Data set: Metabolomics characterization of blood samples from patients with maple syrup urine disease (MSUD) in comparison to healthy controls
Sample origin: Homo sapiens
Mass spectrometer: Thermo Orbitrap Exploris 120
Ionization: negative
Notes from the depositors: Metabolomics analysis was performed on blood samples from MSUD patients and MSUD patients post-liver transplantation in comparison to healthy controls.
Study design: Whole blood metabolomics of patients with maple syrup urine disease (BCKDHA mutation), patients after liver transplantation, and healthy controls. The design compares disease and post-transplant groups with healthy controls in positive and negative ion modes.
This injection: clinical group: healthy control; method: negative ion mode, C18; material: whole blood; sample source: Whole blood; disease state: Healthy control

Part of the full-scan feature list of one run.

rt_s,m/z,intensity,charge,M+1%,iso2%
101,474.1916,2.1e5,1,27,-
101,245.1295,1.3e5,-,-,-
101,181.0870,1.1e5,-,-,-
101,528.2021,6.9e4,-,-,-
101,225.0803,6.8e4,-,-,-
101,135.0451,6.1e4,-,-,-
101,420.1811,5.1e5,1,26,-
101,166.0510,1.9e5,-,-,-
101,457.1624,7.5e4,-,-,-
101,698.2969,6.3e4,-,-,-
101,236.0929,5.7e4,-,-,-
101,240.0878,5.4e4,-,-,-
101,269.0796,1.1e5,-,-,-
101,243.0445,1.1e5,-,-,-
101,688.2759,1.0e5,-,-,-
101,160.9310,9.0e4,-,-,-
102,472.1760,1.3e5,-,-,-
102,525.1435,7.8e4,-,-,-
102,317.1144,6.4e4,-,-,-
102,183.1027,3.6e5,1,12,-
102,532.2337,2.2e5,1,30,-
102,285.1821,1.9e5,-,-,-
102,368.1480,1.4e5,-,-,-
102,446.1601,1.1e5,-,-,-
102,418.1654,9.3e4,-,-,-
102,225.1609,6.2e4,-,-,-
102,530.2179,2.5e5,1,27,-
102,175.0976,2.0e5,-,-,-
102,243.1714,2.0e5,-,-,-
102,456.1546,1.3e5,-,-,-
102,277.9763,1.3e5,-,-,-
102,442.1567,7.5e4,-,-,-
102,447.1675,5.7e4,-,-,-
102,458.1603,2.5e5,1,24,-
102,134.0611,2.3e5,-,-,-
102,162.9397,1.8e5,-,-,-
102,690.2918,1.2e5,1,34,-
102,523.1278,1.1e5,-,-,-
102,153.0194,1.0e5,-,-,-
102,443.1651,8.5e4,-,-,-
102,214.1449,8.3e4,-,-,-
102,119.0349,7.6e4,-,-,-
102,190.9486,7.3e4,-,-,-
102,525.2358,5.4e4,-,-,-
103,224.0618,2.7e5,-,-,-
103,518.2180,2.3e5,1,25,-
103,238.0775,1.3e5,-,-,-
103,470.1956,1.2e5,-,-,-
103,550.2441,8.3e4,-,-,-
103,401.2406,5.8e4,-,-,-
103,839.4376,5.4e4,-,-,-
103,571.1490,1.0e5,-,-,-
103,273.1708,9.0e4,-,-,-
103,188.9515,8.5e4,-,-,-
103,172.0404,6.7e4,-,-,-
103,459.0505,6.3e4,-,-,-
103,492.2022,6.0e4,-,-,-
103,634.3016,5.7e4,-,-,-
103,162.9339,3.8e5,-,-,-
103,448.1570,1.5e5,2,42,-
103,225.0696,8.3e4,-,-,-
103,435.6690,7.0e4,-,-,-
103,468.3193,6.5e4,-,-,-
104,115.9207,4.7e5,-,-,-
104,229.1445,3.1e5,1,11,-
104,313.1195,2.7e5,1,22,-
104,672.2811,2.2e5,1,37,-
104,255.1139,2.1e5,1,17,-
104,423.2026,2.0e5,1,23,-
104,182.0095,1.9e5,-,-,-
104,425.2182,1.7e5,-,-,-
104,632.2861,1.6e5,1,36,-
104,674.2971,1.6e5,1,35,-
104,158.1187,1.0e5,-,-,-
104,449.1650,9.3e4,-,-,-
104,541.2656,8.7e4,-,-,-
104,504.2017,7.9e4,-,-,-
104,143.0714,2.4e5,-,-,-
104,301.1658,1.0e5,-,-,-
104,245.1031,8.0e4,-,-,-
104,284.1140,7.8e4,-,-,-
104,299.1865,7.6e4,-,-,-
104,225.1132,1.5e5,-,-,-
104,239.0959,1.4e5,-,-,-
104,648.2428,6.9e4,-,-,-
104,464.2070,6.9e4,-,-,-
104,360.2392,6.4e4,-,-,-
104,207.0121,3.2e5,-,-,-
104,243.1238,1.4e5,-,-,-
104,435.1676,1.4e5,-,-,-
104,492.1779,8.6e4,-,-,-
104,118.9269,6.1e4,-,-,-
104,639.3434,5.8e4,-,-,-
104,143.1078,5.4e4,-,-,-
104,316.1667,5.4e4,-,-,-
105,583.2810,4.5e5,1,42,-
105,189.1132,4.4e5,1,12,-
105,432.1810,2.8e5,1,26,-
105,560.1013,2.3e5,1,32,-
105,309.1015,2.0e5,-,-,-
105,306.0766,1.9e5,-,-,-
105,517.0930,1.6e5,-,-,-
105,516.0957,1.6e5,-,-,-
105,434.1595,1.4e5,-,-,-
105,482.1579,1.3e5,-,-,-
105,263.6282,1.2e5,-,-,-
105,506.2177,1.2e5,-,-,-
105,520.2336,1.1e5,-,-,-
105,155.0714,9.7e4,-,-,-
105,539.2501,7.1e4,-,-,-
105,199.0252,7.0e4,-,-,-
105,214.0187,6.5e4,-,-,-
105,476.2074,6.8e5,1,25,-
105,656.2861,4.2e5,1,35,-
105,159.1027,3.6e5,-,-,-
105,514.3247,1.6e5,-,-,-
105,345.1554,1.4e5,-,-,-
105,410.2266,1.4e5,-,-,-
105,211.0976,1.3e5,-,-,-
105,431.2286,1.1e5,-,-,-
105,149.0608,8.8e4,-,-,-
105,285.1344,7.8e4,-,-,-
105,518.0900,6.4e4,-,-,-
105,237.1132,6.0e4,-,-,-
105,548.2285,5.7e4,-,-,-
105,141.0921,1.9e5,-,-,-
105,228.1605,1.9e5,-,-,-
105,509.1486,1.9e5,1,31,-
105,507.1329,1.8e5,-,-,-
105,472.2190,1.1e5,-,-,-
105,483.2238,1.1e5,-,-,-
105,693.8684,1.0e5,2,99,-
105,604.2534,9.1e4,-,-,-
105,229.1082,5.6e4,-,-,-
105,132.9235,5.6e4,-,-,-
105,78.9189,6.8e5,-,-,-
105,212.9792,5.2e5,-,-,-
105,164.0717,4.8e5,1,13,-
105,516.2023,4.3e5,1,22,-
105,157.0871,3.3e5,-,-,-
105,486.1989,1.5e5,-,-,-
105,399.2025,1.4e5,-,-,-
105,241.1082,1.3e5,-,-,-
105,405.1919,1.2e5,-,-,-
105,160.9314,1.1e5,-,-,-
105,470.2039,1.0e5,-,-,-
105,341.1969,9.3e4,-,-,-
105,606.2690,9.2e4,-,-,-
105,277.1558,8.0e4,-,-,-
105,207.0696,6.6e4,-,-,-
105,397.1869,6.4e4,-,-,-
105,448.2190,5.8e4,-,-,-
105,329.1144,5.7e4,-,-,-
106,409.2233,5.4e5,-,-,-
106,555.1541,5.0e5,-,-,-
106,407.2076,4.5e5,1,28,-
106,658.3022,2.7e5,1,33,-
106,237.0802,1.8e5,-,-,-
106,207.1027,1.1e5,-,-,-
106,546.2126,7.8e4,-,-,-
106,641.0908,7.3e4,-,-,-
106,490.2226,6.8e4,-,-,-
106,853.3313,6.7e4,-,-,-
106,415.1975,6.4e4,-,-,-
106,239.0925,4.7e5,1,13,-
106,199.0071,3.7e5,-,-,-
106,160.9389,3.5e5,-,-,-
106,488.2068,1.7e5,-,-,-
106,181.0540,1.4e5,-,-,-
106,299.1501,8.2e4,-,-,-
106,560.2280,5.8e4,-,-,-
106,243.1602,4.9e5,1,18,-
106,385.2232,4.8e5,1,22,-
106,315.1814,2.7e5,-,-,-
106,426.1620,2.0e5,2,45,-
106,381.1919,1.9e5,1,25,-
106,557.1700,8.8e4,-,-,-
106,231.1238,7.6e4,-,-,-
106,855.3832,7.4e4,-,-,-
106,505.1173,7.0e4,-,-,-
106,454.2082,6.8e4,-,-,-
106,253.0718,6.5e4,-,-,-
107,221.0819,6.2e5,1,13,-
107,201.1132,2.6e5,-,-,-
107,297.1708,1.7e5,-,-,-
107,556.1567,1.5e5,-,-,-
107,427.1702,1.1e5,2,47,-
107,295.1224,8.1e4,-,-,-
107,281.1067,7.9e4,-,-,-
107,135.0451,6.3e4,-,-,-
107,500.2075,5.3e4,-,-,-
107,303.1450,5.3e4,-,-,-
107,616.2912,4.2e5,1,35,-
107,448.2117,2.8e5,-,-,-
107,157.9447,1.8e5,-,-,-
107,485.1485,1.5e5,1,32,-
107,499.1278,8.9e4,-,-,-
107,311.1403,8.3e4,-,-,-
107,223.0976,6.5e4,-,-,-
107,532.2336,4.8e5,1,25,-
